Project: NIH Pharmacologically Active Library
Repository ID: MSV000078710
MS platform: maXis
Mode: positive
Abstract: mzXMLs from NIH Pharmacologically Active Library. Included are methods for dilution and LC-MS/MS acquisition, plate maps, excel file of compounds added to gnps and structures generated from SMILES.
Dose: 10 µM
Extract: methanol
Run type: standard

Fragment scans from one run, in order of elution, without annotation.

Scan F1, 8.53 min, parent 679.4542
          MZ         Int.
    103.0120           17
    175.1538           16
    179.0686           17
    271.1631           18
    399.1313           25
    455.1859           18
    455.2218           15
    511.2555           23
    511.2731           28
    567.3317           21
    584.3876           18
    649.4360           15
    654.3704           23
    676.4360           17
    676.4838           17
    677.3422           16
    677.4547           36
    679.4610          100

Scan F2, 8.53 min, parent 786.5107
          MZ         Int.
    109.0761           82
    117.0922           82
    163.1092           73
    195.9983           73
    204.0059          100
    254.1519           80
    309.0358           77
    346.1680           80
    474.2986           77
    600.4463           75
    647.6367           80
    750.0137           82
    777.4817           97
    782.4287           75
    783.4970           77
    783.6763           92
    784.7520           83
    784.8245           75

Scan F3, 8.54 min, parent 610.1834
          MZ         Int.
    149.0430           26
    150.0493           27
    151.0212           25
    167.0523           33
    221.0845           55
    225.0454           42
    239.0900           43
    240.0958           29
    267.0013           51
    268.9781           39
    281.0488           50
    285.0105           81
    299.0620           53
    326.9677           25
    355.0689          100
    356.0726           32
    358.0788           35
    608.4173           67

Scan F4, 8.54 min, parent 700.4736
          MZ         Int.
     46.0275           17
    101.0599           16
    150.1297           26
    158.9645           17
    201.1349           22
    228.1377           25
    229.1389           15
    247.1423           19
    256.1344           20
    320.1476           21
    416.2020           40
    418.2121           22
    528.3207           23
    533.2346           17
    588.3373           16
    640.4401           19
    698.9684           27
    700.4751          100

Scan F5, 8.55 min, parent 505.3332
          MZ         Int.
    133.0594           22
    158.9620           28
    163.1549           26
    165.1644           25
    172.9978           25
    175.1418           23
    261.1270           23
    271.1597           30
    301.1270           22
    323.1823           23
    331.2070           22
    344.7927           27
    381.1891           23
    391.2700           28
    445.2718           26
    503.3150           28
    503.3637           23
    505.3273          100

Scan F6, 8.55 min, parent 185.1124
          MZ         Int.
    102.0547           55
    103.0504           42
    107.0650           36
    115.0546           45
    116.9738           93
    118.9691           41
    126.9620           54
    128.9635           46
    140.1869           48
    155.0585          100
    158.0975           47
    167.0677           32
    168.0674           40
    169.0787           84
    170.0760           37
    171.1027           46
    172.0801           35
    182.0907           46

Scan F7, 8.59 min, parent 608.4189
          MZ         Int.
    136.1072            4
    147.0672            6
    170.9984            4
    184.8893            5
    221.0825            8
    222.0774            4
    266.9982            5
    268.8476            4
    281.0495           10
    281.0912            5
    282.0597            5
    285.0135           11
    300.0609            7
    355.0672           14
    356.0901            6
    419.0027            8
    515.7367            4
    608.4155          100

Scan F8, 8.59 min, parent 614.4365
          MZ         Int.
     73.1054           16
    151.0237           16
    193.2080           16
    197.1927           15
    267.0103           17
    285.0095           25
    287.0119           17
    301.0719           39
    356.0568           23
    356.0798           16
    357.0613           30
    360.0664           17
    471.4236           19
    502.3118           54
    503.3228           17
    590.7559           18
    611.7060           17
    614.4407          100

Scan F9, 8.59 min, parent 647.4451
          MZ         Int.
    129.9872            8
    134.0923            8
    135.0319            8
    139.0815           10
    405.1789            8
    489.9730           11
    535.3247           14
    537.2962            9
    597.3970            9
    608.4158          100
    609.4207           35
    609.7582            8
    610.4138            9
    611.4304            9
    612.3560            8
    644.3940            9
    645.4778           18
    647.4532           18

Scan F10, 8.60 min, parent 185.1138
          MZ         Int.
     98.9660           48
    114.9570           47
    116.9760          100
    129.0714           49
    141.0767           59
    142.0476           60
    142.0642           96
    143.0576           53
    145.0906           41
    155.0604           49
    155.0864           50
    157.0819           58
    168.0834           46
    169.0808           44
    170.0835           84
    170.1120           48
    171.1025           80
    182.1015           60

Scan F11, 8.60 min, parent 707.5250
          MZ         Int.
    107.0742           15
    117.0685           15
    117.0944           13
    122.0956          100
    123.0941           15
    297.1684           16
    315.0513           14
    363.2231           13
    386.0690           13
    418.2544           19
    427.1653           13
    474.3105           32
    505.3395           14
    530.3804           25
    586.4377           26
    587.4292           20
    653.1439           14
    704.9948           14

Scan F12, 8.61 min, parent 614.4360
          MZ         Int.
    165.0697           13
    174.1332           13
    241.0816           14
    287.0116           15
    289.9933           14
    299.0411           16
    300.0682           14
    346.0504           15
    356.0787           15
    381.4098           15
    390.1829           24
    502.2078           15
    502.3107           42
    503.3276           23
    503.5424           15
    611.4408           17
    612.2967           13
    614.4407          100

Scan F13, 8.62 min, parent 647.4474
          MZ         Int.
    103.0706            6
    111.9635            7
    238.1702            6
    312.0731            6
    323.6548            6
    405.1820            9
    502.1276            6
    535.3375            7
    536.3553            8
    545.3638            6
    608.2747            6
    608.4200          100
    609.4200           36
    610.4102            7
    644.4898            7
    645.4370            8
    645.4847            8
    647.4462           15

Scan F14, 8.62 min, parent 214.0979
          MZ         Int.
    116.0414           17
    130.0643           18
    153.1369           24
    154.0743           17
    156.0645           23
    156.0844           21
    169.0830           26
    171.1079           19
    172.1141           18
    182.0988           20
    183.0916          100
    184.0976           41
    185.0987           45
    186.0931           31
    198.0937           18
    198.1149           22
    200.1382           18
    212.1476           20

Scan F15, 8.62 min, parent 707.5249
          MZ         Int.
    120.0788           17
    122.0211           16
    122.0970          100
    123.0988           28
    325.1820           14
    362.1674           18
    363.1699           18
    475.3264           15
    476.3148           22
    530.3804           44
    531.3721           26
    579.9819           19
    586.4274           38
    587.4431           19
    615.4675           15
    705.4015           17
    705.4838           28
    705.5983           17

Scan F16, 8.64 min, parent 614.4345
          MZ         Int.
    105.0726           24
    121.1061           22
    149.0484           24
    226.0513           26
    226.9559           25
    265.0106           25
    357.0778           60
    358.0622           24
    390.1809           26
    502.2750           51
    502.3214           40
    503.3082           27
    527.4231           23
    573.3167           26
    611.4045           31
    612.4191           42
    612.9325           23
    614.4340          100

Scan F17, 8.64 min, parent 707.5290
          MZ         Int.
    122.0970          100
    122.9640           18
    123.1010           29
    124.1165           15
    264.9263           14
    306.1421           17
    362.1694           14
    418.2475           26
    419.2573           19
    419.2875           15
    474.3181           35
    475.3208           38
    530.3724           33
    575.4393           15
    586.4386           18
    587.4325           15
    621.2883           15
    705.4958           28

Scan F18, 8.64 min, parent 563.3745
          MZ         Int.
    107.9648           14
    149.1292           16
    158.9634           32
    230.1061           16
    282.2704           18
    284.2770           20
    288.1458           16
    289.1558           20
    317.1816           14
    390.9730           16
    406.7568           14
    464.0803           15
    477.3540           15
    559.2643           15
    560.3474           15
    560.3836           15
    561.3827           27
    563.3777          100

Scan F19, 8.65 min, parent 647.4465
          MZ         Int.
     95.0864           12
    155.0493           12
    155.0765           11
    225.0380           14
    226.9529           12
    231.1126           11
    291.1979           11
    298.8658           13
    427.8526           11
    535.3289           16
    589.3588           13
    601.3880           12
    608.4154          100
    609.4260           56
    644.4346           16
    644.8489           15
    645.4899           24
    647.4449           33

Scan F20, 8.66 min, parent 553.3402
          MZ         Int.
    129.9884           17
    144.0806           14
    171.1102           15
    184.8932           13
    251.0499           14
    276.0848           11
    299.9366           14
    309.1196           14
    339.3043           16
    382.2458           11
    441.2068           30
    442.2193           13
    466.2433           15
    497.1403           13
    497.2748          100
    498.2790           43
    499.3438           13
    550.6306           15

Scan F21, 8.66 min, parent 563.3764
          MZ         Int.
    122.0997           15
    137.1354           13
    140.1444           12
    163.1142           11
    192.9202           11
    226.9446           11
    236.9706           13
    315.9809           12
    319.2157           12
    324.2171           13
    346.2577           11
    497.2601           11
    560.3469           16
    560.3799           14
    560.4836           11
    561.3430           16
    561.3859           18
    563.3762          100

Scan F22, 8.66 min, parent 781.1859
          MZ         Int.
     65.9418           29
    147.0630           37
    225.0451           28
    283.0485           32
    284.9987           27
    300.0745           27
    304.9972           37
    355.0749           38
    357.0888           28
    458.2968           28
    502.6092           30
    561.9688           28
    567.4079           34
    693.9929           37
    725.7979           32
    778.5449           32
    779.5150          100
    781.1843           50

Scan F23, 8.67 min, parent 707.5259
          MZ         Int.
     47.9208           33
    107.0794           30
    122.0970           58
    122.9484           33
    133.0823           35
    176.1428           31
    184.8912           35
    191.1743           33
    283.1001           40
    474.3118          100
    530.3715           33
    531.3854           35
    579.9763           46
    593.3917           32
    641.9297           33
    704.4713           31
    705.2286           36
    705.4852           41

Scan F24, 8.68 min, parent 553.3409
          MZ         Int.
    157.1504            7
    210.1086            7
    231.8179            9
    264.0812            9
    299.0789           10
    352.9748            9
    355.2970            8
    441.2059           30
    442.2113           18
    497.2758          100
    498.2819           34
    499.2807            9
    550.3417            8
    550.6066           16
    550.6362           11
    551.0197            8
    551.3513           10
    551.6220           18

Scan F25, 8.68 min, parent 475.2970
          MZ         Int.
     95.0882           24
    100.9258           28
    121.0140           30
    172.1132           25
    175.0088           29
    177.1665           29
    204.0967           26
    207.9677           28
    251.0421          100
    307.1111           67
    308.1064           51
    337.1665           25
    363.1745           42
    364.1725           28
    441.2990           24
    472.3261           26
    473.3313           63
    475.2972           32

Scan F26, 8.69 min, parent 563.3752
          MZ         Int.
    107.0484           23
    158.9695           21
    168.1163           23
    205.1130           19
    225.8805           19
    282.2768           17
    331.1960           19
    389.2507           16
    473.3483           16
    496.3151           21
    523.4017           16
    545.5066           22
    560.4010           29
    560.4929           17
    561.3882           42
    561.4045           39
    561.4571           26
    563.3747          100

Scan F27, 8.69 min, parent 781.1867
          MZ         Int.
    108.0888           27
    209.0310           24
    225.0381           24
    227.9492           24
    281.0464           30
    352.7393           26
    356.0674           30
    357.0662           26
    361.0420           26
    366.4542           24
    390.7719           24
    583.3820           27
    605.4062           27
    693.9964           34
    747.4424           25
    779.2746           25
    779.5079           39
    781.1899          100

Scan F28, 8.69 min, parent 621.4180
          MZ         Int.
     94.0585           11
    109.0740           11
    123.9480           15
    145.0977           11
    225.1781           13
    250.1330           14
    274.9252           14
    313.1920           11
    340.3517           13
    341.1839           12
    345.2325           12
    387.2271           13
    447.2771           14
    541.2059           13
    579.3378           18
    580.2998           14
    619.4930           12
    621.4150          100

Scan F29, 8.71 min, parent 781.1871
          MZ         Int.
    129.9849           12
    163.8777           12
    207.0303           32
    208.0309           19
    224.0548           15
    244.1663           11
    283.0450           13
    285.0116           11
    299.0608           14
    300.0622           22
    343.0186           14
    355.0770           13
    396.0858           14
    496.3094           13
    695.0157           19
    778.5389           12
    779.5406           14
    781.1844          100

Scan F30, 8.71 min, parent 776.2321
          MZ         Int.
    207.0306           34
    221.0755           24
    223.0681           49
    225.0425           29
    266.9976           33
    281.0509           45
    282.0490           45
    299.0640           57
    300.0638           33
    301.0618           31
    341.0166           49
    355.0679          100
    356.0696           49
    357.0609           24
    359.0284           28
    371.1044           31
    429.0903           24
    431.0908           27
